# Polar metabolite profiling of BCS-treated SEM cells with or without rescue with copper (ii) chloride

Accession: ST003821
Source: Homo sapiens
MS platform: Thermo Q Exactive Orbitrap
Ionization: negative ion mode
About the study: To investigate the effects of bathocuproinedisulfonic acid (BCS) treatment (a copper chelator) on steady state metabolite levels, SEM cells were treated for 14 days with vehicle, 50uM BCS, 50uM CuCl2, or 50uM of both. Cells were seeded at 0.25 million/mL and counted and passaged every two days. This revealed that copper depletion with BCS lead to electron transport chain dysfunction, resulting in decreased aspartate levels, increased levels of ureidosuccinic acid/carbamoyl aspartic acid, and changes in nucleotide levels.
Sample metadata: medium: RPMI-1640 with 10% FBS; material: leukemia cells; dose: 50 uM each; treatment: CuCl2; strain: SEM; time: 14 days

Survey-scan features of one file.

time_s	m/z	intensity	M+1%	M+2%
573	226.036	1.1e5	-	-
573	308.063	1.1e5	-	-
573	320.011	1.1e5	-	-
574	349.020	1.6e5	-	-
574	87.009	1.4e6	-	-
574	104.035	7.7e5	-	-
574	134.049	5.0e5	-	-
574	372.971	4.6e5	-	-
574	232.046	2.6e5	-	-
574	345.083	2.5e5	-	-
574	357.134	2.2e5	-	-
574	151.056	2.2e5	-	-
574	321.096	2.2e5	-	-
574	145.192	2.1e5	-	-
574	189.041	2.1e5	-	-
574	146.906	1.9e5	-	-
574	144.067	1.7e5	-	-
574	184.062	1.6e5	-	-
574	320.080	1.5e5	-	-
574	381.105	1.2e5	-	-
574	123.902	1.1e5	-	-
575	342.960	1.0e5	-	-
576	246.062	1.0e6	-	-
576	293.052	9.6e5	14	10
576	147.043	8.0e5	-	-
576	108.042	4.2e5	-	-
576	383.084	3.7e5	7	-
576	172.062	3.1e5	-	-
576	190.036	3.0e5	-	-
576	205.035	2.7e5	-	-
576	98.025	2.3e5	-	-
576	232.083	2.2e5	-	-
576	142.015	2.1e5	-	-
576	321.047	2.0e5	-	-
576	303.036	1.8e5	-	-
576	359.063	1.7e5	-	-
576	357.047	1.7e5	-	-
576	250.093	1.4e5	-	-
576	77.028	1.4e5	-	-
576	399.058	1.4e5	-	-
576	345.047	1.2e5	-	-
576	264.983	1.2e5	-	-
576	256.046	1.2e5	-	-
576	273.061	1.2e5	-	-
576	329.061	1.2e5	-	-
576	276.073	1.2e5	-	-
576	333.068	1.2e5	-	-
577	277.057	1.6e6	-	-
577	369.047	6.0e5	21	-
577	144.007	5.2e5	-	-
577	146.055	3.7e5	-	-
577	289.068	3.3e5	-	-
577	347.062	3.2e5	-	-
577	291.055	3.0e5	-	-
577	245.078	2.9e5	-	-
577	365.073	2.7e5	-	-
577	146.095	2.6e5	-	-
577	184.002	2.4e5	-	-
577	317.052	2.3e5	-	-
577	327.036	2.3e5	-	-
577	498.147	2.2e5	-	-
577	293.099	2.2e5	-	-
577	326.074	2.1e5	-	-
577	146.056	2.0e5	-	-
577	207.051	1.9e5	-	-
577	397.115	1.8e5	-	-
577	229.959	1.8e5	-	-
577	435.079	1.8e5	-	-
577	274.057	1.6e5	-	-
577	185.046	1.5e5	-	-
577	179.020	1.5e5	-	-
577	476.165	1.4e5	-	-
577	262.057	1.3e5	-	-
577	281.030	1.2e5	-	-
577	425.095	1.2e5	-	-
577	363.057	1.2e5	-	-
577	231.015	1.2e5	-	-
577	124.988	1.1e5	-	-
577	103.040	1.1e5	-	-
577	367.032	1.1e5	-	-
578	299.041	2.0e5	-	-
579	329.112	1.3e6	13	-
579	255.015	7.6e5	-	-
579	102.020	6.5e5	-	-
579	287.041	4.3e5	-	-
579	307.031	2.7e5	-	-
579	183.030	2.4e5	-	-
579	139.040	2.3e5	-	-
579	96.009	1.7e5	-	-
579	267.072	1.7e5	-	-
579	88.988	1.7e5	-	-
579	324.045	1.2e5	-	-
579	123.045	1.2e5	-	-
579	285.062	1.1e5	-	-
580	659.234	3.4e5	34	-
580	291.036	2.5e5	-	-
580	131.035	3.4e5	-	-
580	137.024	3.4e5	-	-
580	203.056	2.8e5	-	-
580	227.020	2.8e5	-	-
580	842.305	2.3e5	-	-
580	681.218	2.3e5	26	-
580	116.035	1.8e5	-	-
580	183.103	1.2e5	-	-
580	864.285	1.0e5	-	-
582	181.014	7.5e5	-	-
582	695.249	3.0e5	27	-
582	351.094	2.8e5	8	-
582	162.041	2.3e5	-	-
582	154.028	1.9e5	-	-
582	146.018	1.4e5	-	-
582	878.315	1.2e5	-	-
583	275.041	1.3e6	-	-
583	534.160	1.4e5	-	-
583	159.030	2.6e5	-	-
583	226.049	1.8e5	-	-
583	100.986	1.5e5	-	-
583	133.087	1.2e5	-	-
585	78.959	1.6e6	-	-
585	122.985	1.1e6	-	-
585	168.043	1.1e6	-	-
585	280.036	9.6e5	-	-
585	152.012	9.3e5	-	-
585	95.962	4.6e5	-	-
585	93.035	3.9e5	-	-
585	427.126	3.6e5	19	-
585	114.020	3.2e5	-	-
585	242.080	3.0e5	-	-
585	88.040	2.4e5	-	-
585	178.036	2.4e5	-	-
585	228.064	2.2e5	-	-
585	218.067	2.0e5	-	-
585	218.035	1.7e5	-	-
585	276.044	1.6e5	-	-
585	134.046	1.2e5	-	-
585	518.083	1.1e5	-	-
586	548.190	4.8e5	19	-
586	449.107	1.4e5	-	-
586	130.051	1.4e6	-	-
586	343.092	1.9e5	-	-
586	156.030	1.8e5	-	-
586	365.125	1.8e5	-	-
586	731.261	1.6e5	-	-
586	160.062	1.6e5	-	-
586	243.051	1.6e5	-	-
586	278.047	1.0e5	-	-
587	391.089	4.0e5	-	-
588	283.067	3.7e5	-	-
588	131.083	1.9e5	-	-
588	185.009	1.2e5	-	-
588	461.114	1.2e5	-	-
588	199.134	1.1e5	-	-
588	578.032	1.0e5	-	-
589	201.041	5.6e5	-	-
589	360.039	1.6e5	-	-
589	136.038	1.1e5	-	-
591	300.049	4.9e5	-	-
591	193.035	1.8e5	-	-
591	334.048	1.1e5	-	-
591	337.078	1.1e5	-	-
592	374.086	3.0e5	-	-
592	371.047	3.6e5	-	-
592	869.194	2.4e5	-	-
592	203.020	2.2e5	-	-
592	355.052	1.7e5	-	-
592	166.015	1.6e5	-	-
592	209.009	1.5e5	-	-
592	378.049	1.2e5	-	-
592	175.025	1.2e5	-	-
592	708.106	1.1e5	-	-
593	563.986	2.5e5	27	19
593	469.085	1.3e5	-	-
594	686.126	1.5e6	28	-
594	134.047	4.2e5	-	-
594	689.129	1.9e5	26	-
594	146.025	1.4e5	-	-
594	392.095	1.3e5	-	-
594	177.092	1.2e5	-	-
594	232.946	1.2e5	-	-
594	364.069	1.1e5	-	-
594	487.094	1.1e5	-	-
595	236.037	5.0e5	-	-
595	186.953	2.2e5	-	-
595	154.995	1.6e5	-	-
596	525.037	6.5e5	27	-
596	688.124	2.1e5	-	-
596	676.076	1.6e5	61	66
596	334.126	1.3e5	-	-
596	476.084	1.1e5	-	-
596	227.202	4.7e5	-	-
596	226.083	2.4e5	-	-
596	181.992	1.6e5	-	-
596	858.140	1.5e5	-	-
596	354.073	1.5e5	-	-
596	502.752	1.4e5	-	-
596	252.022	1.4e5	-	-
596	458.040	1.3e5	-	-
596	110.991	1.3e5	-	-
596	139.023	1.2e5	-	-
596	179.046	1.2e5	-	-
